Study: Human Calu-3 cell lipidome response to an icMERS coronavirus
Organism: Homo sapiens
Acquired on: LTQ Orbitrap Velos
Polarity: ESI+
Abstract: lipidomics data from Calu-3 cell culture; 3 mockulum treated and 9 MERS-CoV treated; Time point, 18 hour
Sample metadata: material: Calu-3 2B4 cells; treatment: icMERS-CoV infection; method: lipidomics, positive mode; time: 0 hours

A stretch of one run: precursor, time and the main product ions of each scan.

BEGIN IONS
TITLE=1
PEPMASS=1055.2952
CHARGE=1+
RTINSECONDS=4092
147.0654 31
149.0447 82
221.0842 100
222.0851 23
225.0429 52
239.0945 31
266.9991 25
281.0508 93
282.0512 27
285.0096 34
299.0612 62
341.0172 59
342.0175 25
355.0698 91
356.0705 38
357.0677 36
359.0283 38
415.0372 27
END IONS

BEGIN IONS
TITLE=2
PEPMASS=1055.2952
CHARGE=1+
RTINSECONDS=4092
147.0654 30
149.0446 95
207.0320 30
221.0840 100
225.0426 69
239.0946 26
266.9989 35
281.0507 100
282.0513 32
285.0092 64
299.0613 71
326.9657 21
341.0174 61
342.0178 27
344.9756 26
355.0695 43
359.0280 41
400.9831 26
END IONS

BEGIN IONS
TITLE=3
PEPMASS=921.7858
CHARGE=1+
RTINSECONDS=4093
146.9813 1
184.0731 24
185.0776 2
296.3319 2
370.4040 6
534.5950 1
551.5187 1
552.4801 1
552.5089 1
552.6070 100
639.1526 1
END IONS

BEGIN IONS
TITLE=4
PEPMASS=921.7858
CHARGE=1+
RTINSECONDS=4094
370.4140 3
535.7447 1
551.7248 2
552.7156 100
593.6292 2
617.6563 1
639.2698 2
647.6628 5
648.5739 9
736.8561 1
833.8215 1
839.8259 2
861.7808 2
862.8614 7
863.8741 1
903.2012 2
903.9319 9
904.9351 1
END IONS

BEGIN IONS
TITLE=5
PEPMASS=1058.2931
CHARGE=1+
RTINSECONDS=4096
149.0447 97
221.0842 100
223.0813 44
225.0427 53
239.0949 30
281.0508 81
282.0525 45
283.0486 50
285.0091 36
299.0616 54
300.0614 30
301.0600 32
341.0170 44
342.0179 32
343.0147 47
355.0702 63
356.0699 45
357.0679 65
END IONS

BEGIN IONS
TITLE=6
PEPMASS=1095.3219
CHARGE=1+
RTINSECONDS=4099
388.0737 55
389.1032 23
486.6794 46
490.3068 93
540.5818 22
772.6842 59
773.5977 22
853.2405 23
894.0450 22
949.0008 29
1035.3582 24
1036.0698 47
1036.9116 23
1049.2914 28
1059.1571 29
1059.9304 22
1076.9991 81
1077.9792 100
END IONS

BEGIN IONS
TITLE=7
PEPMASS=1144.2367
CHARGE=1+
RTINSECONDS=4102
388.0219 5
505.4056 6
552.6828 76
592.6891 100
607.1093 4
777.5141 4
891.5969 11
892.5858 7
960.6068 4
1024.2729 4
1084.1036 10
1098.8517 4
1112.2719 7
1114.1057 6
1117.6499 4
1121.0778 6
1125.9894 23
1127.1188 6
END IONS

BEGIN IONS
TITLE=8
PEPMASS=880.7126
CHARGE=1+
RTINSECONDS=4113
183.9892 88
283.1748 3
535.5374 5
561.5850 3
579.5202 7
581.6155 3
594.5875 3
605.5671 11
606.5827 3
696.8530 2
697.6660 4
739.7211 7
819.8346 8
820.6794 84
821.6810 100
837.7117 11
863.0044 6
863.7816 9
END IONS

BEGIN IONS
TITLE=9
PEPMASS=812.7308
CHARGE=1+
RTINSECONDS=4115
183.9743 4
207.9495 2
339.3807 1
474.4849 6
537.5782 100
539.5112 12
553.5920 5
605.6575 2
627.7003 7
725.6622 2
752.7106 2
753.6255 10
754.6375 4
769.5825 3
793.1931 2
794.1689 5
795.2031 22
795.8120 27
END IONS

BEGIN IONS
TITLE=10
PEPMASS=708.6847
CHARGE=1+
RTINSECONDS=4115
95.0851 3
109.1016 3
123.1167 3
184.0729 44
185.0766 11
186.0768 5
294.3148 9
312.3251 13
322.3463 9
340.3568 23
354.3725 3
368.3880 12
396.4192 11
495.2674 4
552.6092 16
607.3898 4
672.6999 4
690.7101 100
END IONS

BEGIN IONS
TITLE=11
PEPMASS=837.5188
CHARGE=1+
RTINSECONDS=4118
291.3303 1
319.3271 1
333.3870 2
340.0000 13
347.2811 2
349.3250 1
445.4680 60
462.1868 3
463.5217 100
777.7689 2
778.7134 12
793.7709 2
818.6789 2
819.8759 7
820.6257 13
END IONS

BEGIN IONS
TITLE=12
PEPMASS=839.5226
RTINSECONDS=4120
340.0726 10
341.0724 4
341.9977 7
447.4984 30
463.4912 53
464.5406 32
465.5053 57
564.7227 5
654.6387 6
754.6330 4
762.6518 12
779.7063 65
780.6907 100
792.0394 4
792.7339 23
821.1768 7
821.9849 15
822.6130 22
END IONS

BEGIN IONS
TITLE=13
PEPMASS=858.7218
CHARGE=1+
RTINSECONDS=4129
184.0117 100
185.0217 22
186.0015 8
576.6780 2
593.5653 3
602.6144 3
603.7743 2
673.6904 2
689.8777 2
717.8034 92
771.4992 2
798.8565 5
799.8492 2
800.7881 3
815.8254 2
839.9686 2
840.8963 10
841.8550 9
END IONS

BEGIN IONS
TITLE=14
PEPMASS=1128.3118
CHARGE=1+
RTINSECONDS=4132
147.0656 21
149.0447 57
207.0322 21
221.0842 95
225.0428 51
239.0949 29
266.9987 23
281.0510 83
285.0096 34
299.0614 49
326.9654 11
341.0173 78
344.9765 12
355.0697 100
359.0283 52
400.9841 22
415.0365 31
429.0881 19
END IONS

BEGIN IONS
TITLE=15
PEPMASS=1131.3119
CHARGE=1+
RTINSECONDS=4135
149.0447 76
221.0842 100
222.0848 31
225.0429 62
281.0510 70
282.0515 33
285.0094 33
299.0614 43
341.0173 60
342.0181 38
355.0699 72
356.0703 47
357.0674 33
359.0285 40
552.6077 62
553.6104 56
578.6232 60
579.6257 57
END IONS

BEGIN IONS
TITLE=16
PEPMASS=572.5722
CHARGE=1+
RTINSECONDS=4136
95.0850 69
109.1012 100
122.1305 39
123.1163 81
145.0666 47
147.1581 51
151.1442 47
177.1744 46
177.2193 48
184.1680 46
257.9234 45
259.3099 38
361.2205 42
394.4456 47
420.3189 50
452.8939 47
556.0601 46
END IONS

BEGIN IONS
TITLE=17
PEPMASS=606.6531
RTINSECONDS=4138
284.2617 86
285.2236 4
298.2467 4
300.3299 21
312.2953 4
326.2997 2
340.3383 100
341.3110 8
356.4088 33
551.2859 9
588.5893 12
589.5918 13
END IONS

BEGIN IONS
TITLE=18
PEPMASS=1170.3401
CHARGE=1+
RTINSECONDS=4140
531.4455 20
532.4459 15
533.4350 25
547.4421 11
553.0763 14
574.4939 26
723.9809 11
746.4726 14
799.5453 19
837.7867 17
871.7224 13
892.4900 13
982.9936 27
984.8958 12
989.4968 23
1035.5837 13
1110.9280 36
1153.2203 100
END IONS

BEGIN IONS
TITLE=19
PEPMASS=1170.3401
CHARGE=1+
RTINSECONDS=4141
463.3706 14
529.2885 16
546.5064 30
558.5588 17
560.5488 16
567.7596 25
720.6580 14
881.7206 15
1038.0487 13
1091.2882 28
1096.2925 26
1108.2455 38
1109.9860 72
1112.3959 19
1135.4825 67
1138.2271 22
1152.0759 100
1152.9790 20
END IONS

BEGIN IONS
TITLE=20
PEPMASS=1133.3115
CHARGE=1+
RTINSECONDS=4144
149.0448 26
221.0842 28
225.0439 15
239.0946 12
281.0508 16
282.0496 12
283.0465 14
299.0605 13
301.0606 12
341.0179 14
357.0664 19
552.6074 85
553.6100 94
554.6133 15
566.6229 13
567.6242 16
580.6368 100
581.6411 100
END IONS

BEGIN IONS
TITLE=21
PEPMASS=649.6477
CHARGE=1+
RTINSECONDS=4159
127.0085 14
141.0483 22
155.1245 26
169.0718 33
183.0955 33
197.1553 38
211.2094 32
225.2178 28
239.1776 54
253.2448 32
267.2581 26
281.2364 15
297.3382 66
337.3836 47
375.4077 96
393.3874 100
631.7081 17
632.7413 10
END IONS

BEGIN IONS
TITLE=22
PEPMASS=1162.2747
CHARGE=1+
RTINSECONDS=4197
296.3310 2
297.3343 1
324.3625 2
325.3660 1
563.6317 2
564.6369 1
580.6381 46
581.6420 100
582.6447 58
583.6473 7
END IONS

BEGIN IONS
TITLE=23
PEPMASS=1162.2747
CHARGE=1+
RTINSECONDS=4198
563.7734 1
580.7732 51
581.6854 100
582.6216 45
END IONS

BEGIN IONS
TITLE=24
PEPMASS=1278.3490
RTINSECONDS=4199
281.0185 34
282.0504 7
325.0782 10
326.9735 9
341.0137 29
342.0890 15
343.1216 8
355.0964 100
356.0840 40
357.1353 25
415.1535 10
429.1259 68
430.1237 38
431.1118 27
503.1451 35
504.1789 19
505.1656 19
1261.3365 15
END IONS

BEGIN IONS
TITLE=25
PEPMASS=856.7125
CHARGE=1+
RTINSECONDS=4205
184.0326 100
184.8242 2
315.3107 2
523.6397 3
525.5113 1
573.6548 3
574.6379 2
592.5946 3
599.6356 13
600.6758 8
601.6451 2
627.6738 3
628.6349 2
796.8356 1
797.7876 2
837.9125 7
838.8508 11
839.9003 2
END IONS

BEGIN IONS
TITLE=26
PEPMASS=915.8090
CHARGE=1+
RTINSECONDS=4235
95.0851 85
109.1003 87
122.1472 41
123.1175 45
133.9067 47
157.9902 45
180.1236 45
380.0993 42
436.2876 46
565.5234 100
642.5310 65
645.4902 60
659.4901 69
763.2440 55
784.8107 46
790.1230 47
813.3464 47
897.9058 63
END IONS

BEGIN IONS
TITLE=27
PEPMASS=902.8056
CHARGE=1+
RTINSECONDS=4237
576.6664 4
577.5738 7
578.5693 10
579.5897 7
601.6149 34
602.6121 100
603.5887 97
604.5967 35
605.5900 32
628.6263 4
629.6082 5
630.6329 3
631.5998 3
843.7048 4
866.9146 2
867.8167 11
884.8457 25
885.8420 97
END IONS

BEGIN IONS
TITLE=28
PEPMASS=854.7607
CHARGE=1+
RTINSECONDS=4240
184.0732 100
185.0768 12
286.8593 3
550.4932 7
551.4929 9
572.4764 6
573.4726 7
574.4835 4
575.4945 5
576.5087 14
577.5123 12
578.5223 11
579.5270 6
591.3217 3
598.4913 14
599.4908 19
600.4982 7
601.5019 5
END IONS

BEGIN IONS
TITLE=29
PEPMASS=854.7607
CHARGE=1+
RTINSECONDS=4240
509.6092 55
510.6133 80
570.6387 6
571.5858 13
572.5839 31
573.6565 16
574.5543 13
575.5965 8
597.6390 46
598.6179 100
599.5878 37
600.6056 22
601.6257 10
609.7296 6
610.6393 19
626.6326 7
838.0463 15
838.8599 61
END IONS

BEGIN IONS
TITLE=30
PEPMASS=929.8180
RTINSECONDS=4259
577.5930 7
578.6358 19
579.5828 23
580.5919 12
601.5579 17
627.6473 5
628.6021 11
629.6094 18
630.6118 13
645.5511 18
646.5548 5
654.6151 10
655.6252 18
656.6236 13
673.5790 17
894.8133 4
911.8506 45
912.8433 100
END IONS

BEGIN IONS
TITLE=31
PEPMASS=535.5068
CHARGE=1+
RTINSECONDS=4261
134.9964 20
141.0130 18
149.1039 17
151.1198 18
155.0862 18
169.1529 19
191.1610 15
219.1949 17
225.2089 22
237.2122 27
263.3188 20
281.2895 78
289.2578 52
295.3077 35
307.3034 100
517.5150 57
518.3851 17
519.2563 16
END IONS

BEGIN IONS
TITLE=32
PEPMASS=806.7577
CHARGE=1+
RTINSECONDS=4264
95.0849 2
109.1003 2
124.9996 6
125.1453 1
158.9409 1
159.8237 2
184.0730 100
185.0766 16
186.0769 5
267.2679 15
268.2716 10
284.0177 1
296.3292 8
304.9087 1
534.5964 3
538.5855 1
601.4792 1
616.5044 1
END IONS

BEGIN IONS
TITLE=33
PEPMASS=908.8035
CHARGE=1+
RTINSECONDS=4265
95.0850 6
97.1007 3
109.1007 4
121.1003 5
135.1163 4
184.0730 72
185.0764 8
265.2520 14
311.2361 5
580.5345 3
602.5107 3
603.5332 100
604.5374 50
623.4987 7
625.5151 100
626.5184 56
650.5256 3
651.5223 6
END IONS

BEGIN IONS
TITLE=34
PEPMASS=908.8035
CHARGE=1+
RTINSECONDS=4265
561.6043 29
563.6350 4
579.7095 3
602.7369 3
603.6641 10
604.6818 6
609.7563 3
611.6409 15
623.6198 6
624.6346 5
625.6487 100
626.6557 59
627.7294 2
637.7125 2
649.6155 8
650.6354 15
651.6595 26
891.8414 93
END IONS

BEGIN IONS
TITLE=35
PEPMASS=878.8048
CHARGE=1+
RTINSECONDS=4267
549.5389 1
550.5834 2
551.6003 2
576.7268 2
577.5927 33
578.6091 100
579.5876 94
580.5549 1
603.5902 9
604.6069 39
605.5933 42
606.5840 2
607.5648 2
632.6156 1
633.6479 1
860.8552 3
861.8461 29
END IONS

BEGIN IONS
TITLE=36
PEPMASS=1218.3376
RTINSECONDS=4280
590.9283 2
591.9260 2
609.0426 90
609.7322 100
610.4998 36
END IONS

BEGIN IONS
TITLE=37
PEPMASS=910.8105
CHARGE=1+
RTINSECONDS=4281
97.1021 31
159.1658 29
163.0587 27
171.1228 28
184.0736 98
185.0416 30
197.8817 32
310.0670 30
387.9688 28
389.6827 27
439.4268 38
557.6849 30
604.5356 60
605.5398 68
606.5613 37
626.5209 79
627.5227 100
717.1517 30
END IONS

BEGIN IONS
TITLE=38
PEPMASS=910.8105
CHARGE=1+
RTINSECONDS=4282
311.3210 3
312.1964 4
563.6060 35
564.5946 100
565.5989 77
609.6058 3
610.5835 10
611.6561 12
625.5657 8
626.5986 16
627.6776 18
628.6895 5
650.6388 5
651.6293 9
652.6236 17
653.5792 23
893.1138 10
893.8651 78
END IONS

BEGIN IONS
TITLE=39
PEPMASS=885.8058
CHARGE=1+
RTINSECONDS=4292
289.3163 3
527.6103 2
536.6765 4
537.6461 24
538.6279 36
564.6373 4
579.6346 6
601.5942 18
603.7236 7
611.6467 9
612.6822 20
625.6517 3
626.6544 7
627.6450 2
628.6650 3
629.6747 14
867.9108 18
868.8963 100
END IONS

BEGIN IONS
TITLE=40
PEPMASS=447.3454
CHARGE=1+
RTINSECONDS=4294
83.0313 1
85.0600 20
99.0107 16
141.0140 76
148.9220 4
166.8954 1
287.0483 2
289.0417 100
307.0990 28
429.4106 4
431.0526 3
END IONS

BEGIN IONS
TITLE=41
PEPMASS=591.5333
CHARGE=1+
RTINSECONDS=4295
296.7029 1
352.8367 1
591.5416 100
END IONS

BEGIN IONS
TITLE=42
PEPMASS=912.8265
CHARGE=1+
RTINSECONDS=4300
315.3006 6
563.6284 10
564.6454 30
565.6552 25
579.6259 6
580.6157 4
611.7053 3
612.6395 10
613.6622 13
627.6568 7
628.6923 4
652.6312 4
653.6588 6
655.6757 6
656.6884 3
893.9320 4
895.0839 11
895.9083 100
END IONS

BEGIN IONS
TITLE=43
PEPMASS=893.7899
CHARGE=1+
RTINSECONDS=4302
313.2365 15
369.3373 5
563.5650 100
579.6312 6
591.5684 9
592.6066 11
593.5846 17
594.5839 11
605.5591 6
606.6132 6
607.6810 6
611.5583 46
619.6001 4
637.6136 7
651.5519 26
653.5897 16
875.8113 9
876.8435 8
END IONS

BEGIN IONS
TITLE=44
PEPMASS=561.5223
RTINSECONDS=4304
121.0682 10
123.0963 11
135.0169 19
137.1049 13
149.0963 13
151.1006 9
163.0690 11
177.0903 13
179.2077 8
191.1677 16
193.2434 8
205.1856 9
237.1844 8
289.2705 52
295.2708 14
305.3730 12
307.3232 100
543.6968 59
END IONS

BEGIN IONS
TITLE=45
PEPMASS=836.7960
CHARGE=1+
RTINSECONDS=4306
523.5162 9
535.6766 12
536.6423 14
537.5726 58
538.5706 8
539.6748 8
549.5826 15
550.4200 5
551.6953 29
562.6088 24
563.5751 100
564.6224 27
565.7080 34
577.5865 30
591.6301 28
777.7071 5
818.6479 23
819.9177 73
END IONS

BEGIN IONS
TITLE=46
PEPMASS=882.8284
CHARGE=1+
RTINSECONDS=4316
573.6030 4
577.5776 10
579.5895 11
580.5812 12
581.5994 15
582.7056 12
583.6362 7
599.5754 100
600.5672 5
601.5894 64
602.5577 4
605.6196 8
607.6147 4
608.6287 8
609.6788 7
610.6406 4
627.5923 86
628.6351 5
END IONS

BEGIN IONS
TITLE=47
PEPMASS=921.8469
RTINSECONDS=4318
577.6149 74
579.6768 51
591.7401 27
592.7281 100
593.6275 55
605.6824 51
620.6541 28
621.7670 33
622.6636 35
633.7206 23
639.7276 32
653.7068 27
861.9315 27
863.8495 24
865.8851 79
902.9965 27
903.9739 49
904.9407 41
END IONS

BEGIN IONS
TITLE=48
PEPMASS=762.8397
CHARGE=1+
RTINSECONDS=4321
184.0732 3
185.0769 1
296.3308 1
492.5496 1
506.5652 10
507.5682 3
510.5602 1
534.5965 5
535.6001 2
744.8322 4
745.8347 2
762.8419 100
END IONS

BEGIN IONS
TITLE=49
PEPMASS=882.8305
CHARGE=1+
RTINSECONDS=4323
95.0853 4
96.0884 3
97.1004 2
109.1009 4
125.0001 4
184.0731 100
185.0764 3
313.2528 4
578.5239 4
579.5250 8
580.5298 14
581.5369 14
582.5422 11
583.5466 4
606.5568 3
607.5568 8
608.5601 11
609.5602 7
END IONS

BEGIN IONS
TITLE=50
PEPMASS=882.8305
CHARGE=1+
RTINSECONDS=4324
551.6479 8
552.5999 11
577.6094 13
578.6167 17
579.6388 59
580.6489 80
581.6465 64
582.6683 47
583.7359 29
599.6121 100
601.6268 66
605.6539 11
606.6653 13
607.6672 31
608.6499 48
609.6660 39
627.6277 73
865.9490 19
END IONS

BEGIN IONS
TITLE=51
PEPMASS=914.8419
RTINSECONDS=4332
563.6338 3
564.6528 9
565.6660 17
566.6739 20
567.6876 17
612.6802 4
613.6653 7
614.7248 4
615.7214 3
629.6755 5
630.6954 6
631.6489 3
640.6880 5
641.7247 7
655.6687 5
657.7548 3
897.1803 13
897.9402 100
END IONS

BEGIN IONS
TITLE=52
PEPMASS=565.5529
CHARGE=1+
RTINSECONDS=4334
122.9955 19
135.0025 13
137.0051 19
155.0815 17
163.0828 14
225.1929 19
239.2229 14
253.2454 17
281.2530 51
282.2538 22
289.2725 35
290.2835 44
291.2868 17
297.2966 16
307.2943 58
308.2939 100
309.2976 40
325.2927 13
END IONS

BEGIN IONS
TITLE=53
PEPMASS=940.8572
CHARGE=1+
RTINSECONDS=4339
315.2388 3
591.6772 11
592.6404 28
593.6266 25
607.6213 3
612.5977 3
613.5786 2
639.6348 3
640.6353 8
641.6288 9
652.5717 3
653.5697 4
655.6005 5
656.6738 3
880.7573 2
921.9590 1
923.7988 100
924.5425 2
END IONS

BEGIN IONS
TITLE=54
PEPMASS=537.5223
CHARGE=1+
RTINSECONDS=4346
99.1325 12
113.0855 11
123.1335 9
127.0812 19
137.0801 6
141.0611 21
155.1102 27
169.0766 23
179.2307 4
183.2222 10
225.2195 33
239.2477 21
257.3155 9
263.2864 33
269.3065 6
281.2623 100
297.2958 27
519.8613 7
END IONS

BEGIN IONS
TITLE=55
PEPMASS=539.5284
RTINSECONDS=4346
96.0881 6
179.9710 6
256.0955 6
300.3255 36
301.3288 49
338.3772 7
339.3794 9
506.7684 5
539.5323 100
END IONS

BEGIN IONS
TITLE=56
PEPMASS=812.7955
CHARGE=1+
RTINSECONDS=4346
94.8557 4
131.9957 5
155.0929 4
184.0730 100
206.0789 4
229.1733 5
293.3256 5
332.6517 5
397.4455 5
426.3330 4
514.4929 5
531.2800 5
537.0852 4
589.2053 4
597.0679 6
END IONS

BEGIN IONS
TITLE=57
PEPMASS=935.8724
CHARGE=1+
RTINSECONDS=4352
578.5839 27
579.6018 31
580.5747 19
604.5943 15
605.6046 47
606.5784 58
607.6046 70
608.6230 46
632.6429 32
633.6305 65
634.6469 91
635.6284 100
636.6302 73
660.6344 17
661.6628 38
662.6467 28
917.8878 15
918.8726 50
END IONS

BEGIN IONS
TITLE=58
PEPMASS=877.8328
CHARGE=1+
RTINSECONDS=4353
549.6552 2
550.6343 1
552.6248 1
564.5172 1
575.6085 3
576.5835 7
577.5784 51
578.5436 100
579.5894 3
580.6753 3
590.6549 1
603.6041 19
604.5802 44
605.7912 2
606.6705 4
842.8177 1
859.9776 2
860.8281 21
END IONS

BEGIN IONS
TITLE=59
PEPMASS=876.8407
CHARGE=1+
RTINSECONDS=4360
549.6537 3
551.6075 1
563.6302 4
575.5930 6
577.6030 100
579.6298 3
589.7142 1
591.6848 3
603.6249 49
605.6511 6
617.6940 1
631.6404 2
859.2562 2
859.9208 21
END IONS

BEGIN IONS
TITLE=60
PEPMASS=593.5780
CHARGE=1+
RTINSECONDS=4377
113.1093 25
127.1277 22
141.1314 23
155.1692 30
165.1549 27
169.2209 35
197.2333 36
211.1432 27
254.2999 34
266.2281 18
281.3034 41
290.2788 25
292.3545 41
307.3313 40
308.3293 94
309.3764 100
319.3338 24
575.5865 35
END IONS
